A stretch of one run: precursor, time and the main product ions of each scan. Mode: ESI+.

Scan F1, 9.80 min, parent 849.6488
m=849.6494 h=100

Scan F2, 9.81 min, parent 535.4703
m=59.0536 h=10, m=71.0883 h=52, m=85.1040 h=100, m=99.1195 h=18, m=113.1355 h=21, m=117.0939 h=42, m=127.1509 h=13, m=169.1994 h=23, m=227.2422 h=20, m=285.2856 h=23

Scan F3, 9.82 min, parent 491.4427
m=71.0885 h=38, m=85.1040 h=100, m=97.1045 h=21, m=99.1193 h=22, m=103.0782 h=31, m=113.1356 h=22, m=127.1511 h=26, m=141.1675 h=29, m=197.2310 h=49, m=299.3028 h=25

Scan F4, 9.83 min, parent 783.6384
m=85.1040 h=30, m=89.0626 h=25, m=99.1197 h=21, m=113.1354 h=26, m=117.0940 h=29, m=169.1991 h=100, m=175.1371 h=23, m=213.2266 h=80, m=257.2538 h=24, m=301.2811 h=78

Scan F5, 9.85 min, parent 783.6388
m=85.1039 h=28, m=89.0624 h=26, m=99.1197 h=21, m=113.1355 h=27, m=117.0940 h=27, m=169.1992 h=100, m=175.1371 h=22, m=213.2263 h=80, m=257.2534 h=24, m=301.2809 h=78

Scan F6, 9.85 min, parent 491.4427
m=71.0881 h=39, m=85.1040 h=100, m=89.0626 h=14, m=97.1041 h=15, m=99.1193 h=22, m=103.0777 h=25, m=127.1516 h=21, m=141.1672 h=21, m=197.2312 h=34, m=299.3027 h=17

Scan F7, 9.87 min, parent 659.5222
m=659.5229 h=100, m=659.8648 h=1, m=659.9553 h=1

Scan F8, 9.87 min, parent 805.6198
m=805.6205 h=100, m=806.0002 h=1

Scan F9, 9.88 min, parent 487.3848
m=80.0581 h=12, m=85.1038 h=21, m=87.0473 h=10, m=89.0623 h=66, m=102.0702 h=12, m=117.0946 h=11, m=124.0843 h=19, m=133.0888 h=100, m=134.0905 h=10, m=177.1162 h=43

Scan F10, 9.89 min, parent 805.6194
m=805.6198 h=100, m=805.9984 h=1

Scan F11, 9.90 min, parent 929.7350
m=89.0624 h=41, m=117.0937 h=45, m=133.0890 h=41, m=169.1990 h=95, m=175.1369 h=27, m=177.1160 h=32, m=213.2261 h=84, m=221.1433 h=29, m=257.2532 h=66, m=301.2806 h=100

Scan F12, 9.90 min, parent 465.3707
m=85.1043 h=10, m=87.0471 h=8, m=87.0643 h=5, m=89.0621 h=58, m=109.0776 h=7, m=117.0933 h=7, m=133.0889 h=100, m=134.0914 h=9, m=177.1158 h=18, m=221.1428 h=6

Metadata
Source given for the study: food metagenome
Acquired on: maXis
Study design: Untargeted LC-MS/MS metabolomics of non-fermented liquid foods and beverages such as sauces, juices, milks and sodas, from the Global FoodOmics project. Samples are ethanol extracts of diverse food items, with blanks and a standard mix as controls.
Extract: ethanol
Method: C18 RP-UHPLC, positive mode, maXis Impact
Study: GFOP - Food - Plate8 normalLQ
